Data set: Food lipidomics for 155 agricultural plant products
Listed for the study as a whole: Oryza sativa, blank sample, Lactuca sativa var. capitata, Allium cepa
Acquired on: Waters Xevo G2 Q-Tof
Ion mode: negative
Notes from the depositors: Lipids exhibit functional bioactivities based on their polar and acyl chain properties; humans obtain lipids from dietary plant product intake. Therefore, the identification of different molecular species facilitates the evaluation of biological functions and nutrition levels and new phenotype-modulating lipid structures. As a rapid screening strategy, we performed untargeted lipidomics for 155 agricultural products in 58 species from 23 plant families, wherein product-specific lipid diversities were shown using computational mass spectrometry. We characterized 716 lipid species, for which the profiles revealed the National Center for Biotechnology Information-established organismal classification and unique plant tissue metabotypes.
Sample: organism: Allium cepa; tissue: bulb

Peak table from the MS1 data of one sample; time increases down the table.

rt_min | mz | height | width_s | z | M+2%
1.19 | 142.8800 | 1.8e2 | 2 | - | -
1.19 | 263.8885 | 2.9e2 | 2 | - | -
1.19 | 132.8697 | 2.8e2 | 2 | - | -
1.20 | 127.8671 | 5.0e2 | 1 | - | -
1.20 | 295.0338 | 1.8e2 | 3 | - | -
1.20 | 303.9347 | 4.5e2 | 4 | - | -
1.20 | 206.9698 | 3.0e2 | 3 | - | -
1.22 | 255.8159 | 3.5e2 | 2 | - | -
1.22 | 136.0503 | 1.9e2 | 5 | - | -
1.22 | 100.9311 | 5.2e2 | 4 | - | -
1.23 | 261.8912 | 5.0e2 | 1 | - | -
1.23 | 134.8667 | 2.7e2 | 1 | - | -
1.23 | 669.4417 | 3.8e2 | 3 | - | -
1.23 | 137.0054 | 2.0e2 | 3 | - | -
1.24 | 320.7173 | 6.0e2 | 2 | - | -
1.24 | 137.0087 | 2.7e2 | 2 | - | -
1.24 | 132.8651 | 2.4e2 | 3 | - | -
1.24 | 297.8682 | 3.1e2 | 1 | - | -
1.24 | 210.9461 | 6.6e2 | 4 | - | -
1.24 | 144.8832 | 3.3e2 | 3 | - | -
1.25 | 112.9970 | 2.2e2 | 2 | - | -
1.25 | 187.8601 | 3.5e2 | 2 | - | -
1.25 | 670.4649 | 2.4e2 | 2 | - | -
1.25 | 127.8701 | 1.9e2 | 3 | - | -
1.26 | 158.9713 | 5.7e2 | 2 | - | -
1.26 | 160.8434 | 5.6e2 | 2 | - | -
1.26 | 197.8078 | 6.1e2 | 4 | - | -
1.26 | 263.8895 | 4.0e2 | 2 | - | -
1.27 | 311.1710 | 4.3e2 | 1 | - | -
1.28 | 252.9928 | 5.6e2 | 1 | - | -
1.28 | 178.9744 | 3.2e2 | 4 | - | -
1.28 | 132.8687 | 2.3e2 | 2 | - | -
1.29 | 223.8379 | 3.1e2 | 3 | - | -
1.29 | 669.4608 | 5.7e2 | 1 | - | -
1.29 | 197.8041 | 4.6e2 | 4 | - | -
1.29 | 132.8641 | 2.5e2 | 4 | - | -
1.30 | 162.8338 | 4.1e2 | 2 | - | -
1.30 | 195.8134 | 4.9e2 | 2 | - | -
1.30 | 671.4640 | 3.6e2 | 2 | - | -
1.32 | 261.8894 | 5.3e2 | 3 | - | -
1.32 | 136.0482 | 2.9e2 | 1 | - | -
1.32 | 100.9275 | 5.5e2 | 3 | - | -
1.32 | 263.8905 | 3.8e2 | 2 | - | -
1.32 | 102.9484 | 2.1e2 | 2 | - | -
1.32 | 341.0505 | 2.9e2 | 5 | - | -
1.32 | 305.9307 | 2.6e2 | 2 | - | -
1.33 | 106.0402 | 5.0e2 | 2 | - | -
1.34 | 162.8365 | 4.7e2 | 3 | - | -
1.34 | 168.8856 | 2.0e2 | 2 | - | -
1.35 | 341.0486 | 4.4e2 | 2 | - | -
1.35 | 160.8437 | 3.7e2 | 2 | - | -
1.35 | 180.9255 | 2.4e2 | 3 | - | -
1.36 | 132.8688 | 3.2e2 | 1 | - | -
1.36 | 199.8059 | 2.6e2 | 3 | - | -
1.36 | 162.8407 | 6.1e2 | 2 | - | -
1.36 | 142.8823 | 3.0e2 | 5 | - | -
1.37 | 320.7222 | 4.3e2 | 1 | - | -
1.37 | 670.4556 | 2.6e2 | 5 | - | -
1.38 | 303.9399 | 3.5e2 | 2 | - | -
1.38 | 257.8156 | 2.8e2 | 1 | - | -
1.38 | 197.8102 | 4.4e2 | 3 | - | -
1.38 | 187.8616 | 1.8e2 | 4 | - | -
1.39 | 160.8415 | 3.9e2 | 7 | - | -
1.39 | 339.9115 | 3.0e2 | 1 | - | -
1.40 | 144.8792 | 4.1e2 | 2 | - | -
1.40 | 263.8899 | 3.5e2 | 2 | - | -
1.40 | 174.9520 | 4.1e2 | 3 | - | -
1.41 | 137.0101 | 2.4e2 | 5 | - | -
1.41 | 158.9777 | 5.3e2 | 4 | - | -
1.41 | 265.8883 | 1.8e2 | 2 | - | -
1.42 | 255.8244 | 4.2e2 | 5 | - | -
1.42 | 313.9712 | 2.1e2 | 2 | - | -
1.42 | 199.8062 | 2.1e2 | 2 | - | -
1.42 | 180.9301 | 1.7e2 | 2 | - | -
1.43 | 125.8721 | 2.0e2 | 2 | - | -
1.43 | 220.8501 | 3.6e2 | 2 | - | -
1.43 | 322.7144 | 3.5e2 | 5 | - | -
1.43 | 295.0420 | 2.4e2 | 2 | - | -
1.44 | 299.8647 | 2.8e2 | 3 | - | -
1.44 | 144.8827 | 2.7e2 | 4 | - | -
1.44 | 263.8859 | 6.0e2 | 2 | - | -
1.44 | 161.0104 | 2.2e2 | 5 | - | -
1.45 | 106.0379 | 3.1e2 | 2 | - | -
1.45 | 174.9566 | 4.4e2 | 2 | - | -
1.45 | 134.8659 | 2.7e2 | 3 | - | -
1.45 | 463.0832 | 1.8e2 | 2 | - | -
1.46 | 362.2824 | 4.6e2 | 2 | - | -
1.46 | 669.4476 | 4.2e2 | 6 | - | -
1.46 | 691.4334 | 2.1e2 | 2 | - | -
1.46 | 180.9200 | 1.9e2 | 3 | - | -
1.47 | 261.8875 | 5.4e2 | 2 | - | -
1.47 | 162.8387 | 4.8e2 | 4 | - | -
1.47 | 303.9416 | 4.3e2 | 2 | - | -
1.47 | 210.9496 | 4.2e2 | 5 | - | -
1.47 | 206.9756 | 2.7e2 | 1 | - | -
1.48 | 276.7425 | 3.8e2 | 2 | - | -
1.48 | 252.9994 | 3.4e2 | 2 | - | -
1.48 | 223.8448 | 2.0e2 | 2 | - | -
1.49 | 362.2896 | 5.4e2 | 2 | - | -
1.49 | 318.7133 | 2.2e2 | 4 | - | -
1.49 | 295.2245 | 2.6e2 | 2 | - | -
1.49 | 141.8670 | 2.0e2 | 2 | - | -
1.49 | 670.4539 | 2.0e2 | 2 | - | -
1.50 | 182.8397 | 2.6e2 | 3 | - | -
1.50 | 695.4748 | 2.1e2 | 2 | - | -
1.50 | 341.0464 | 2.1e2 | 2 | - | -
1.50 | 169.8754 | 2.7e2 | 3 | - | -
1.51 | 666.0645 | 2.9e2 | 3 | - | -
1.51 | 146.9380 | 3.2e2 | 1 | - | -
1.51 | 199.8051 | 2.8e2 | 3 | - | -
1.51 | 339.9166 | 1.9e2 | 3 | - | -
1.52 | 160.8428 | 5.2e2 | 3 | - | -
1.52 | 303.9396 | 2.3e2 | 3 | - | -
1.52 | 322.7185 | 3.9e2 | 2 | - | -
1.52 | 320.7151 | 3.8e2 | 3 | - | -
1.53 | 223.8415 | 2.3e2 | 5 | - | -
1.53 | 222.8398 | 2.0e2 | 3 | - | -
1.53 | 137.0335 | 4.6e2 | 2 | - | -
1.53 | 255.8177 | 3.8e2 | 2 | - | -
1.53 | 210.9485 | 2.9e2 | 3 | - | -
1.53 | 671.4557 | 2.6e2 | 1 | - | -
1.54 | 305.9350 | 2.6e2 | 2 | - | -
1.54 | 199.8067 | 2.2e2 | 1 | - | -
1.54 | 180.9184 | 5.4e2 | 1 | - | -
1.54 | 187.8608 | 2.8e2 | 2 | - | -
1.54 | 261.8953 | 5.1e2 | 5 | - | -
1.54 | 667.0658 | 3.1e2 | 6 | - | -
1.54 | 341.0460 | 2.2e2 | 3 | - | -
1.55 | 187.9437 | 2.4e2 | 2 | - | -
1.55 | 252.9988 | 2.2e2 | 2 | - | -
1.55 | 162.8413 | 3.1e2 | 2 | - | -
1.55 | 299.8681 | 2.9e2 | 3 | - | -
1.55 | 693.4510 | 1.9e2 | 2 | - | -
1.56 | 257.8151 | 5.2e2 | 1 | - | -
1.56 | 195.8123 | 4.8e2 | 6 | - | -
1.56 | 142.8804 | 2.4e2 | 3 | - | -
1.56 | 184.9491 | 2.2e2 | 1 | - | -
1.56 | 144.8823 | 3.1e2 | 3 | - | -
1.57 | 322.7111 | 5.5e2 | 1 | - | -
1.57 | 136.8658 | 2.0e2 | 3 | - | -
1.58 | 161.0095 | 2.9e2 | 1 | - | -
1.59 | 691.4274 | 4.1e2 | 1 | - | -
1.59 | 401.9299 | 2.1e2 | 2 | - | -
1.59 | 223.8364 | 3.1e2 | 3 | - | -
1.60 | 197.8088 | 4.9e2 | 3 | - | -
1.61 | 564.3275 | 2.1e2 | 4 | - | -
1.61 | 144.8835 | 3.0e2 | 2 | - | -
1.61 | 299.8555 | 2.5e2 | 2 | - | -
1.62 | 666.0567 | 4.9e2 | 3 | 1 | -
1.62 | 322.7107 | 2.9e2 | 3 | - | -
1.62 | 194.0844 | 1.9e2 | 2 | - | -
1.62 | 162.8343 | 1.8e2 | 1 | - | -
1.63 | 257.8097 | 5.2e2 | 3 | - | -
1.63 | 187.8653 | 1.9e2 | 3 | - | -
1.63 | 476.2844 | 3.1e2 | 2 | - | -
1.63 | 123.0547 | 2.0e2 | 2 | - | -
1.64 | 210.9468 | 2.5e2 | 2 | - | -
1.64 | 221.8415 | 5.5e2 | 2 | - | -
1.64 | 144.8781 | 2.2e2 | 2 | - | -
1.65 | 255.8231 | 2.5e2 | 2 | - | -
1.65 | 134.0350 | 2.1e2 | 2 | - | -
1.65 | 299.2053 | 1.9e2 | 2 | - | -
1.65 | 100.9335 | 6.4e2 | 3 | - | -
1.65 | 337.2030 | 5.2e2 | 3 | - | -
1.65 | 386.2913 | 4.9e2 | 1 | - | -
1.65 | 298.9967 | 2.9e2 | 2 | - | -
1.65 | 697.4970 | 2.6e2 | 2 | - | -
1.65 | 256.9536 | 2.1e2 | 3 | - | -
1.66 | 467.1581 | 3.9e2 | 1 | - | -
1.66 | 378.2710 | 3.6e2 | 2 | - | -
1.66 | 146.9369 | 2.2e2 | 2 | - | -
1.66 | 564.3371 | 4.3e2 | 2 | - | -
1.67 | 132.8675 | 3.0e2 | 2 | - | -
1.67 | 670.4449 | 2.2e2 | 4 | - | -
1.67 | 206.9725 | 1.8e2 | 2 | - | -
1.67 | 691.4459 | 3.0e2 | 3 | - | -
1.67 | 142.8828 | 3.0e2 | 2 | - | -
1.67 | 693.4442 | 1.9e2 | 3 | - | -
1.68 | 221.8446 | 5.0e2 | 2 | - | -
1.68 | 116.9275 | 2.1e2 | 1 | - | -
1.68 | 226.8993 | 1.9e2 | 2 | - | -
1.69 | 670.4557 | 2.5e2 | 2 | - | -
1.69 | 197.8057 | 3.8e2 | 4 | - | -
1.69 | 182.8375 | 3.6e2 | 2 | - | -
1.69 | 162.8370 | 5.0e2 | 2 | - | -
1.69 | 295.0387 | 2.7e2 | 3 | - | -
1.71 | 299.8658 | 4.3e2 | 9 | - | -
1.71 | 160.8441 | 4.0e2 | 2 | - | -
1.71 | 199.8030 | 3.0e2 | 1 | - | -
1.71 | 671.4638 | 2.7e2 | 5 | - | -
1.71 | 195.8079 | 5.6e2 | 3 | - | -
1.71 | 123.0586 | 2.4e2 | 3 | - | -
1.71 | 341.9022 | 2.3e2 | 3 | - | -
1.71 | 297.8710 | 3.1e2 | 5 | - | -
1.72 | 144.8835 | 5.0e2 | 2 | - | -
1.72 | 137.0072 | 2.8e2 | 5 | - | -
1.72 | 206.9771 | 2.7e2 | 1 | - | -
1.73 | 142.8858 | 6.2e2 | 2 | - | -
1.73 | 669.4451 | 4.9e2 | 4 | - | -
1.74 | 210.9486 | 4.2e2 | 4 | - | -
